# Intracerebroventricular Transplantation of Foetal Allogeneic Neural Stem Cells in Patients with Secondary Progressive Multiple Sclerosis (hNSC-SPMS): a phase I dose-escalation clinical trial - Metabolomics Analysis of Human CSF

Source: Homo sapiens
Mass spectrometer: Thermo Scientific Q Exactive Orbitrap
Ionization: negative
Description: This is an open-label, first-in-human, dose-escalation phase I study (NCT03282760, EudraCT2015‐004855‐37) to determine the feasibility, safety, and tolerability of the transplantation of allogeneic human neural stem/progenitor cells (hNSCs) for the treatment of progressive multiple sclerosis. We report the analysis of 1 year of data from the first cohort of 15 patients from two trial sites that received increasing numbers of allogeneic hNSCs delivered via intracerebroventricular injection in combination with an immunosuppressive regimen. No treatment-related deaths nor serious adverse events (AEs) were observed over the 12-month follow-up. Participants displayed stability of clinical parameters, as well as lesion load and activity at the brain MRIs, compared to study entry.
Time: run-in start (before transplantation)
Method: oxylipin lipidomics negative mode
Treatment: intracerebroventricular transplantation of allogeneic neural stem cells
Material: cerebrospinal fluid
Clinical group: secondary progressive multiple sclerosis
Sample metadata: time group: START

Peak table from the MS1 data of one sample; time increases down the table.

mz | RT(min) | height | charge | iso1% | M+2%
713.053 | 5.12 | 3.0e4 | - | - | -
624.109 | 5.12 | 3.0e4 | - | - | -
638.126 | 5.12 | 2.8e4 | - | - | -
478.294 | 5.12 | 2.3e4 | - | - | -
513.059 | 5.12 | 2.3e4 | - | - | -
671.268 | 5.12 | 2.8e5 | 1 | 36 | 33
655.422 | 5.12 | 2.3e5 | 1 | 48 | 9
315.058 | 5.12 | 1.8e5 | - | - | -
635.037 | 5.12 | 1.6e5 | 1 | 59 | 83
647.110 | 5.12 | 1.3e5 | 1 | 56 | 67
661.026 | 5.12 | 5.3e4 | 1 | 50 | -
725.324 | 5.12 | 5.2e4 | 1 | 41 | -
223.376 | 5.12 | 4.6e4 | - | - | -
576.998 | 5.12 | 3.7e4 | - | - | -
316.057 | 5.12 | 3.6e4 | - | - | -
698.287 | 5.12 | 3.0e4 | - | - | -
222.684 | 5.12 | 2.6e4 | - | - | -
639.127 | 5.12 | 2.5e4 | - | - | -
525.042 | 5.12 | 2.5e4 | 1 | 49 | -
540.012 | 5.12 | 2.0e4 | - | - | -
660.028 | 5.13 | 7.0e4 | - | - | -
701.165 | 5.13 | 4.2e4 | 1 | 53 | -
448.045 | 5.13 | 3.7e4 | - | - | -
369.141 | 5.14 | 8.3e4 | 1 | 29 | -
415.147 | 5.14 | 3.3e4 | - | - | -
257.212 | 5.14 | 2.5e4 | - | - | -
583.257 | 5.15 | 1.9e5 | 1 | 40 | 9
333.138 | 5.15 | 9.4e4 | 1 | 17 | -
605.239 | 5.15 | 2.8e4 | - | - | -
434.304 | 5.16 | 2.3e4 | - | - | -
613.075 | 5.17 | 5.8e4 | 1 | 56 | 38
553.037 | 5.17 | 3.4e4 | 1 | 36 | -
376.025 | 5.18 | 2.0e4 | - | - | -
357.014 | 5.18 | 2.6e5 | 1 | 26 | 17
643.087 | 5.19 | 7.4e4 | 1 | 50 | 37
224.032 | 5.19 | 5.9e4 | - | - | -
431.123 | 5.19 | 5.0e4 | 1 | 32 | -
351.221 | 5.19 | 4.6e4 | - | - | -
477.370 | 5.19 | 3.4e4 | - | - | -
633.058 | 5.19 | 3.4e4 | 1 | 54 | 68
416.980 | 5.19 | 2.1e4 | - | - | -
597.081 | 5.20 | 2.1e5 | 1 | 51 | 32
271.228 | 5.20 | 1.0e5 | 1 | 20 | -
363.221 | 5.20 | 6.4e4 | 1 | 23 | -
559.039 | 5.20 | 6.2e4 | 1 | 42 | 47
433.011 | 5.20 | 4.6e4 | 1 | 40 | -
569.068 | 5.20 | 4.5e4 | 1 | 55 | 36
374.064 | 5.20 | 4.3e4 | - | - | -
299.259 | 5.20 | 4.1e4 | - | - | -
451.023 | 5.20 | 2.3e4 | - | - | -
365.035 | 5.20 | 2.2e4 | - | - | -
353.216 | 5.20 | 2.9e4 | - | - | -
531.318 | 5.22 | 6.0e4 | 1 | 25 | -
116.920 | 5.22 | 2.7e4 | - | - | -
733.137 | 5.23 | 1.4e5 | 1 | 61 | 52
723.108 | 5.23 | 3.6e4 | 1 | 57 | 77
687.132 | 5.23 | 2.2e4 | 1 | 62 | -
300.026 | 5.25 | 2.7e5 | - | - | -
373.063 | 5.25 | 1.9e5 | - | - | -
302.022 | 5.25 | 2.5e4 | - | - | -
573.091 | 5.25 | 7.0e4 | 1 | 49 | -
475.364 | 5.25 | 4.1e4 | - | - | -
316.948 | 5.26 | 3.4e4 | - | - | -
742.512 | 5.26 | 2.0e4 | - | - | -
321.210 | 5.27 | 1.3e5 | - | - | -
450.062 | 5.27 | 9.2e4 | - | - | -
312.506 | 5.28 | 2.7e5 | - | - | -
167.019 | 5.28 | 1.9e5 | - | - | -
164.821 | 5.28 | 1.2e5 | - | - | -
599.059 | 5.28 | 9.4e4 | - | - | -
136.047 | 5.29 | 3.0e5 | - | - | -
164.818 | 5.29 | 2.8e5 | - | - | -
223.677 | 5.29 | 2.6e5 | - | - | -
224.671 | 5.29 | 2.5e5 | - | - | -
301.023 | 5.29 | 1.9e5 | - | - | -
221.048 | 5.29 | 1.9e5 | - | - | -
301.041 | 5.29 | 1.8e5 | - | - | -
139.006 | 5.29 | 1.6e5 | - | - | -
133.068 | 5.29 | 1.5e5 | - | - | -
282.994 | 5.29 | 1.2e5 | - | - | -
242.039 | 5.29 | 1.0e5 | - | - | -
159.978 | 5.29 | 7.9e4 | - | - | -
150.988 | 5.29 | 2.1e5 | - | - | -
243.035 | 5.29 | 1.6e5 | - | - | -
598.130 | 5.29 | 1.2e5 | - | - | -
639.183 | 5.29 | 1.1e5 | - | - | -
210.066 | 5.29 | 1.1e5 | - | - | -
211.063 | 5.29 | 1.0e5 | - | - | -
576.108 | 5.30 | 2.9e5 | - | - | -
301.006 | 5.30 | 1.1e5 | - | - | -
475.364 | 5.30 | 9.1e4 | - | - | -
731.067 | 5.30 | 9.0e4 | - | - | -
643.141 | 5.30 | 1.2e5 | - | - | -
553.110 | 5.31 | 2.3e5 | - | - | -
312.496 | 5.31 | 2.3e5 | - | - | -
391.019 | 5.31 | 1.9e5 | - | - | -
433.066 | 5.31 | 1.1e5 | - | - | -
449.312 | 5.31 | 1.3e5 | - | - | -
575.070 | 5.31 | 1.1e5 | - | - | -
495.049 | 5.32 | 1.2e5 | - | - | -
